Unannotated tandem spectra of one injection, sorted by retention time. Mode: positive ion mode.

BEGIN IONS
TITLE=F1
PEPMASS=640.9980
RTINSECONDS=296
86.9588 121
220.0765 121
245.9238 130
266.8658 121
287.9456 126
349.1126 136
398.9611 115
401.0960 136
454.9923 126
458.9611 117
520.0016 147
540.0183 279
561.9925 123
582.0242 251
602.0250 999
603.0319 121
621.3495 124
622.0213 191
END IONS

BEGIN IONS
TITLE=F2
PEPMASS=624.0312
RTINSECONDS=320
477.9893 54
540.0056 110
558.0140 44
622.0297 999
END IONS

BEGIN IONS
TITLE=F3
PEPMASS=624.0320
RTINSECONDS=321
477.9888 50
540.0051 109
622.0287 999
END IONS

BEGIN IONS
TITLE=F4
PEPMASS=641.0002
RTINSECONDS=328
159.0968 154
188.0133 151
240.1108 151
274.9402 164
283.8744 166
295.2593 178
339.1935 159
355.2079 159
357.2052 183
393.9763 151
411.7755 154
450.0874 159
450.2941 151
455.9884 308
602.0224 999
603.0241 203
637.9551 169
639.3805 151
END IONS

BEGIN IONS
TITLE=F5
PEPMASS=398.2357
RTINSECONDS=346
105.9832 120
115.9596 999
126.9652 142
133.9695 224
163.1158 120
165.0254 189
229.9152 168
247.9317 230
290.9280 135
300.1982 122
302.9735 132
307.9643 181
311.9427 196
329.9559 140
333.9576 153
353.9547 137
355.9387 163
373.9630 252
END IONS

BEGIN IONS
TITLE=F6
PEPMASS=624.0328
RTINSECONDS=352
393.9688 40
477.9884 51
540.0051 122
558.0157 45
622.0280 999
END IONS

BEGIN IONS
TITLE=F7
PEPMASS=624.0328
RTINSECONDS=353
477.9885 59
540.0046 128
558.0156 44
622.0286 999
END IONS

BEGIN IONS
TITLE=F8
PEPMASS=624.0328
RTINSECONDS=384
477.9896 53
540.0049 132
622.0291 999
END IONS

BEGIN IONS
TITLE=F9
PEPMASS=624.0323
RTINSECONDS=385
477.9882 53
540.0050 112
558.0165 46
622.0295 999
END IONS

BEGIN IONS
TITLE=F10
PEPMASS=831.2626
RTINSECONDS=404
102.0568 186
120.0808 999
129.1019 699
157.0963 221
159.0779 370
187.0714 184
205.0959 182
215.1379 383
216.0975 183
233.0590 190
233.0970 183
242.1554 203
243.1381 215
286.1354 178
630.4187 189
716.9395 246
823.5064 179
824.0070 187
END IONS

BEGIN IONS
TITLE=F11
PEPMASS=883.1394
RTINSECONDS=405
102.0539 186
103.0519 189
120.0795 999
129.1008 636
157.0974 206
167.0798 214
173.1264 221
187.0732 184
215.1360 189
216.0995 314
231.1054 252
243.1325 209
259.1036 255
356.1422 347
716.4362 291
716.9461 256
823.5078 256
824.0156 190
END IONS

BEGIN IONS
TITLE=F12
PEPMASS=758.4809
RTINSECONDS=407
110.0692 558
120.0810 758
129.1018 999
130.0638 248
130.1071 308
132.0775 421
136.0746 666
140.0641 286
146.0717 281
158.0930 300
159.0908 351
169.1325 265
183.1482 265
186.0862 324
212.1066 340
217.1322 353
287.1380 290
414.1788 290
END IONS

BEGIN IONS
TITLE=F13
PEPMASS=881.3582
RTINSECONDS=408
120.0808 999
121.0857 198
129.1016 538
130.0503 163
136.0722 181
173.1268 169
187.0688 190
187.1452 190
215.1409 186
216.0963 348
217.0927 159
231.0974 159
242.1476 217
259.1086 315
630.4176 194
716.4366 191
716.9472 210
823.5135 200
END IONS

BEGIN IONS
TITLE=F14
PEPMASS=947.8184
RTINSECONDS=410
110.0691 412
120.0781 531
121.0838 328
129.1006 999
155.0415 215
169.1315 207
173.1293 271
185.1622 203
189.0932 217
197.1687 235
201.1198 326
213.1568 229
229.1174 199
259.0840 215
315.1379 249
327.1561 209
825.4744 221
940.5384 201
END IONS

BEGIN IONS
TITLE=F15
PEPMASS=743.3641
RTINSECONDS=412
101.0735 386
102.0531 312
120.0798 975
129.1015 999
136.0736 314
158.0910 349
186.1265 291
187.1079 388
187.1453 505
197.1298 298
201.1216 279
201.1465 275
216.1038 340
231.1133 318
286.1427 324
502.2021 304
564.2772 394
716.4397 291
END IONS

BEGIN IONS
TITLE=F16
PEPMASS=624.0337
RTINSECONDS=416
477.9899 50
540.0057 123
558.0146 46
622.0289 999
END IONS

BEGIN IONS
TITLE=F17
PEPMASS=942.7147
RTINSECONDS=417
110.0696 251
120.0797 999
121.0877 159
129.1023 754
157.0959 163
173.1276 164
187.0700 201
216.0963 222
259.1021 323
299.1325 188
413.2080 159
716.4266 223
716.9506 356
772.9802 160
823.5135 208
824.4979 170
889.0413 166
939.5657 163
END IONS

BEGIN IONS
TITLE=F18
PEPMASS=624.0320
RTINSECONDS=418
477.9889 49
540.0052 113
622.0298 999
END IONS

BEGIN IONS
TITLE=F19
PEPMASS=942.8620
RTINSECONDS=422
120.0809 999
121.0835 268
129.1043 895
159.0718 250
201.1182 345
215.1392 294
216.0989 375
233.0920 244
242.1549 263
259.1075 448
317.1418 233
356.1578 217
627.0533 197
716.4366 238
716.9433 228
823.5270 244
824.0071 284
889.0077 253
END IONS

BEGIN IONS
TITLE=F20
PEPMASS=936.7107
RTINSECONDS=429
110.0708 670
120.0794 690
129.0996 999
136.0742 377
159.0905 584
173.1288 474
198.1178 271
203.1287 271
213.0826 538
226.1178 322
226.1510 349
274.1224 271
301.1517 366
311.1754 265
333.6703 262
413.1970 282
496.2705 265
715.6562 267
END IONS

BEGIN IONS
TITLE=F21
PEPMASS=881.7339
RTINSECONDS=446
102.0548 308
103.0554 267
120.0795 633
129.1006 808
136.0726 999
143.1270 271
159.0961 302
173.1341 393
213.0845 343
215.1449 384
226.1213 300
235.1023 343
242.1500 271
244.0904 333
259.1072 265
346.1778 261
716.4375 345
716.9459 300
END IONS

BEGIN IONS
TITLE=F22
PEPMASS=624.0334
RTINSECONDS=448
477.9901 53
540.0054 140
558.0158 42
622.0291 999
END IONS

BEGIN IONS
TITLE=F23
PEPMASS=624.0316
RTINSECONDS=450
477.9886 53
540.0063 127
558.0151 40
622.0293 999
END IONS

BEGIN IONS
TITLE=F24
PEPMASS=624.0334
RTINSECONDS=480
477.9879 52
540.0059 132
558.0162 48
622.0287 999
END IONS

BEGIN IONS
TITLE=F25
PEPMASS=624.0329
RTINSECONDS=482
393.9694 45
475.9935 40
477.9892 53
540.0071 153
558.0146 59
622.0291 999
END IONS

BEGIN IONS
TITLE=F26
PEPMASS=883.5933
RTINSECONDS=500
110.0735 274
118.0637 315
120.0806 999
129.0996 435
136.0744 307
157.1199 219
159.0922 281
172.0717 279
186.1267 259
201.1189 303
240.0987 240
251.1417 252
259.1042 283
283.1404 238
361.1834 226
455.2474 233
681.9973 219
734.3868 223
END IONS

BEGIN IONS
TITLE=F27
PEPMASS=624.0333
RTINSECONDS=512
477.9889 54
540.0052 141
558.0170 51
622.0298 999
END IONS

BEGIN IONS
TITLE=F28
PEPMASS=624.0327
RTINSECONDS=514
475.9944 40
477.9885 52
540.0065 136
558.0162 54
622.0296 999
END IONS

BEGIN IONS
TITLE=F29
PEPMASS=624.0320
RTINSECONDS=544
393.9687 44
475.9932 43
477.9891 63
540.0056 146
558.0140 45
622.0283 999
END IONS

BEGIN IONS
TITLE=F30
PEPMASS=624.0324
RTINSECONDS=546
393.9699 42
477.9873 69
540.0051 134
558.0143 48
622.0286 999
END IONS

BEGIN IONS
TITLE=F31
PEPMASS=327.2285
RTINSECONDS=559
104.1050 97
109.1022 109
116.9326 97
137.0828 111
139.0166 102
155.9833 102
159.0769 112
202.8952 126
228.8907 126
253.1555 140
262.8421 102
267.1619 99
285.2941 107
286.1097 105
291.8167 111
293.2106 121
325.2027 197
327.2276 999
END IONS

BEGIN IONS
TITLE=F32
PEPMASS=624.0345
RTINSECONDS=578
477.9885 46
540.0068 133
558.0153 53
622.0298 999
END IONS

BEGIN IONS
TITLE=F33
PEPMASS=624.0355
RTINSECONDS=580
477.9875 66
540.0048 130
558.0137 41
622.0284 999
END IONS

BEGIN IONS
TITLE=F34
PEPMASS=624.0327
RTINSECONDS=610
475.9937 48
477.9879 70
540.0049 150
558.0173 57
622.0288 999
END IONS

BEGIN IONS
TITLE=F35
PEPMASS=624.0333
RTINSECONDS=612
477.9883 55
540.0051 133
558.0163 47
622.0289 999
END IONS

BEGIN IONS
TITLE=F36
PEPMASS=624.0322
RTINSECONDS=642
475.9936 40
477.9891 61
540.0060 139
558.0168 44
622.0295 999
END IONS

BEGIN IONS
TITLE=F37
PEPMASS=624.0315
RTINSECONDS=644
393.9702 41
455.9865 43
477.9890 61
540.0052 150
558.0161 54
622.0280 999
END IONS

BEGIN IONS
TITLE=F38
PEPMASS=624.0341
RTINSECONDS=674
393.9695 44
455.9883 40
475.9929 51
477.9884 71
540.0054 139
558.0163 54
622.0295 999
624.0361 42
END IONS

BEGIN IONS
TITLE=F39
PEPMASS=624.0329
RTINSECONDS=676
393.9706 41
477.9894 51
540.0057 139
622.0283 999
END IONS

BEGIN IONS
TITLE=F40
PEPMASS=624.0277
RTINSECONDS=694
477.9845 59
540.0015 112
558.0108 44
622.0239 999
END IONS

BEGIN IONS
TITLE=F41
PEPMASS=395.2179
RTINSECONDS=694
145.0127 438
158.9939 574
170.9929 653
173.0084 562
174.9898 999
176.9842 343
181.0511 367
184.9846 643
185.0100 555
189.0033 652
199.0246 474
309.1497 418
311.1633 735
313.1657 644
325.1415 353
329.1720 648
331.1777 431
347.1853 464
END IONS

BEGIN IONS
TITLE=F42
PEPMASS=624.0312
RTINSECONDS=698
477.9897 67
540.0054 134
558.0143 46
622.0289 999
END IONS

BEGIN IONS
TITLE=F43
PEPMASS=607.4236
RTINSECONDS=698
127.9933 325
142.0087 224
159.9828 207
169.9994 235
184.0180 306
188.0077 357
198.0299 220
226.0718 272
268.1089 232
309.1646 266
310.1639 486
311.1665 999
312.1636 319
327.1657 245
327.2312 235
329.1772 931
347.1855 549
365.1992 308
END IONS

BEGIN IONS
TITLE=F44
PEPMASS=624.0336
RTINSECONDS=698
477.9886 50
540.0059 138
558.0152 49
622.0294 999
END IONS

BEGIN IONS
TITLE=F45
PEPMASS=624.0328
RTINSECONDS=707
477.9892 61
540.0060 148
558.0131 47
622.0283 999
END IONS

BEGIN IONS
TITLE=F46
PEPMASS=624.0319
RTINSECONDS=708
477.9888 64
540.0050 140
558.0150 46
622.0284 999
END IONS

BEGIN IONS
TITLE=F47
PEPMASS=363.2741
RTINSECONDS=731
105.0177 81
118.9976 105
121.0126 422
122.0123 79
123.0116 105
137.0078 999
138.9275 70
151.9385 71
153.0020 129
155.0010 73
156.0170 73
171.0182 152
213.1524 69
233.1366 112
251.1475 83
267.1327 71
317.2727 68
361.2052 69
END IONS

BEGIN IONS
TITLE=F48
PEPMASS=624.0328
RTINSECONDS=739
393.9697 45
455.9883 41
475.9929 59
477.9892 74
540.0054 138
558.0187 54
622.0296 999
END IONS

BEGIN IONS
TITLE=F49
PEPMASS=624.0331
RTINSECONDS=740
393.9701 43
477.9893 65
540.0054 142
622.0293 999
END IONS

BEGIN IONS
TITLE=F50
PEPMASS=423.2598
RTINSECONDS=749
131.0043 305
156.9850 399
158.9977 503
160.9932 384
167.0402 519
170.9996 478
173.0147 668
174.9960 999
183.0446 292
184.9869 603
185.0106 502
187.0298 344
189.0100 386
197.0631 276
199.0047 358
201.0075 392
341.2019 608
359.2169 478
END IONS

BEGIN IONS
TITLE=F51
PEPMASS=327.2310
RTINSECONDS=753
94.0751 102
102.0878 102
131.1067 102
135.1225 105
149.1299 119
159.0836 104
180.9369 116
202.8604 114
219.2337 107
230.8654 104
243.8884 138
256.2635 249
257.1174 142
271.9195 113
284.2966 128
285.2827 158
286.3010 161
327.2329 999
END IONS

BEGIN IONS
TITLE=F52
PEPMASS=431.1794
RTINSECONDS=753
95.0901 74
120.0191 78
123.9621 112
153.1037 81
171.1634 89
186.0392 70
225.0509 81
228.9455 84
251.0870 73
265.0829 73
289.9518 72
295.3585 77
383.2736 76
401.1328 77
411.3650 122
415.1461 130
416.1506 77
431.1853 999
END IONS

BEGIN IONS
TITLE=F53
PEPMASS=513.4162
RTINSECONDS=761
177.0402 39
178.9912 43
181.0885 39
192.9914 42
197.0135 50
233.1139 47
242.0941 43
251.9125 41
252.9231 43
273.1390 38
309.2672 38
323.2043 41
331.7653 38
334.2101 41
368.7719 40
424.4064 43
470.2500 51
513.4157 999
END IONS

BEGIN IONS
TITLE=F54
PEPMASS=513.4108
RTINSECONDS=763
180.0357 74
182.0791 90
191.1067 74
210.1110 74
243.0501 93
256.2601 82
262.9300 78
283.2699 159
293.1945 75
303.8026 75
325.1037 74
365.0158 119
367.9965 81
406.8471 104
474.7423 74
478.7570 75
491.3649 77
513.4099 999
END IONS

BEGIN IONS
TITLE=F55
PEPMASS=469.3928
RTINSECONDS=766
147.1187 64
148.1209 62
159.9784 65
188.0167 57
200.9890 58
213.0311 61
221.0932 57
240.0936 61
272.0491 58
302.3567 63
310.9648 57
337.1941 57
378.1951 55
380.2700 56
405.9550 67
422.2828 60
423.3142 57
469.3935 999
END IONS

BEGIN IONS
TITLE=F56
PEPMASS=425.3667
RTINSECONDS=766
97.0997 71
116.9904 63
130.9993 84
155.0372 72
158.9943 80
160.9912 57
163.0136 62
170.9935 83
173.0103 75
174.9942 96
176.9904 58
181.0332 66
185.0076 103
189.0118 105
199.0287 98
341.2116 60
359.2205 56
425.3664 999
END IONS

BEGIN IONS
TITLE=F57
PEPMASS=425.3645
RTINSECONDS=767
140.9924 87
143.0007 107
158.9990 88
160.9920 118
167.0112 85
170.9948 230
172.9915 99
173.0160 82
184.9833 217
185.0162 86
187.0042 97
189.0065 98
191.0202 83
257.0814 79
325.3284 99
343.1871 89
359.2064 107
425.3632 999
END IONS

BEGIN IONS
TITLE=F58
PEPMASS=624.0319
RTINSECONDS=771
475.9933 45
477.9868 65
540.0060 148
558.0143 67
622.0284 999
END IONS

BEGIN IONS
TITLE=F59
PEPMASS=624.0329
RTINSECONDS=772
393.9699 41
455.9854 43
475.9940 51
477.9882 74
540.0046 145
558.0135 63
622.0284 999
END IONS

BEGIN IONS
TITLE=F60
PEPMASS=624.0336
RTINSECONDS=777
393.9707 49
455.9878 45
475.9929 44
477.9858 65
540.0055 150
558.0157 55
622.0292 999
END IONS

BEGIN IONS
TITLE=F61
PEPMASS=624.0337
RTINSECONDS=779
393.9722 41
477.9889 65
540.0051 171
558.0170 54
622.0289 999
END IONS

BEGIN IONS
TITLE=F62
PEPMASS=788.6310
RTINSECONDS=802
125.0027 80
184.0768 999
185.0822 84
267.2834 63
352.2949 50
603.5431 50
605.5646 196
606.5602 116
788.6234 96
END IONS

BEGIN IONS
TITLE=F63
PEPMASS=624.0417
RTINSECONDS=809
393.9773 41
476.0022 41
477.9967 59
540.0156 148
558.0258 51
622.0406 999
END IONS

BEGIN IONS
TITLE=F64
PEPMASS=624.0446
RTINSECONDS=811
477.9986 56
540.0149 139
558.0258 45
622.0396 999
END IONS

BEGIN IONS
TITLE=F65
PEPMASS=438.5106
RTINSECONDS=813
97.9695 106
125.9897 115
158.9971 115
160.9969 136
185.8862 131
185.9052 122
210.0565 316
211.0430 188
214.2527 231
237.1157 117
247.1523 108
260.2398 118
269.1655 108
289.3012 108
313.1811 117
321.1817 115
373.1755 144
438.5150 999
END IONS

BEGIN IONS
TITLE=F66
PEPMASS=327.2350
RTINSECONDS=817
105.0746 106
108.0520 120
137.1342 108
143.1414 115
145.1078 103
148.0945 101
157.1054 101
163.9732 101
179.0901 101
212.1678 115
235.9051 101
254.1606 110
279.2405 101
304.1884 129
312.3339 105
325.2176 253
325.3237 151
327.2331 999
END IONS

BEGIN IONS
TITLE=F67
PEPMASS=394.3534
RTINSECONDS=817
134.0984 150
135.1020 12
171.0000 6
249.8565 6
282.2202 9
322.2586 60
322.3122 7
323.2667 32
324.2700 11
394.3533 999
END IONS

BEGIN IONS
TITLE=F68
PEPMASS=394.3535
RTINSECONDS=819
106.0669 11
134.0989 188
135.1034 29
322.2576 31
323.2646 41
324.2696 11
394.3535 999
END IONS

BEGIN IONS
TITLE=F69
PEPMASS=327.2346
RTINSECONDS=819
114.1060 91
136.1117 88
140.9664 86
147.1091 85
148.1283 109
172.8854 82
190.9254 94
192.1799 91
209.1326 85
222.8733 97
223.1197 103
229.1668 82
243.1435 82
284.2987 80
311.2070 85
325.2237 166
325.2769 89
327.2345 999
END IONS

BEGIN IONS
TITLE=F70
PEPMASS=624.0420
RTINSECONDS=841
477.9958 58
540.0142 129
558.0261 43
622.0388 999
END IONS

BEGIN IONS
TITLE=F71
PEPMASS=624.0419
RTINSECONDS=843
477.9949 51
540.0133 145
558.0217 42
622.0369 999
END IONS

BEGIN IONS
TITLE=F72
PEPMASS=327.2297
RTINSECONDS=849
95.0504 115
98.9876 105
121.0655 95
136.0932 134
142.9844 100
212.2365 103
220.8740 108
223.9868 110
231.1442 97
236.0201 107
238.8817 95
239.1975 144
250.2262 93
269.1510 110
294.1272 100
311.2229 110
312.1880 103
327.2311 999
END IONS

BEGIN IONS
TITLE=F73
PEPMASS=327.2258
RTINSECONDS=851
99.0662 109
143.0928 116
151.1424 96
160.0000 119
170.1377 108
185.1265 119
201.0804 101
207.1090 114
210.8841 211
213.1280 103
229.8873 106
230.8648 175
233.9020 140
239.1560 126
251.9146 100
311.2630 100
325.1973 129
327.2260 999
END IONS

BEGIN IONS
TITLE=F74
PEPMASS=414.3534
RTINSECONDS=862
52.0585 112
155.0099 36
161.0869 36
183.1773 47
187.0193 37
221.1478 36
241.0904 54
245.1678 48
246.0725 42
253.1160 39
283.1998 41
299.1995 49
327.0770 36
327.2136 37
395.2729 188
397.2589 49
406.4472 36
414.3544 999
END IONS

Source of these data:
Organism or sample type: Homo sapiens
Acquired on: maXis
This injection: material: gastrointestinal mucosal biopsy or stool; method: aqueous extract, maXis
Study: Human dataset
Repository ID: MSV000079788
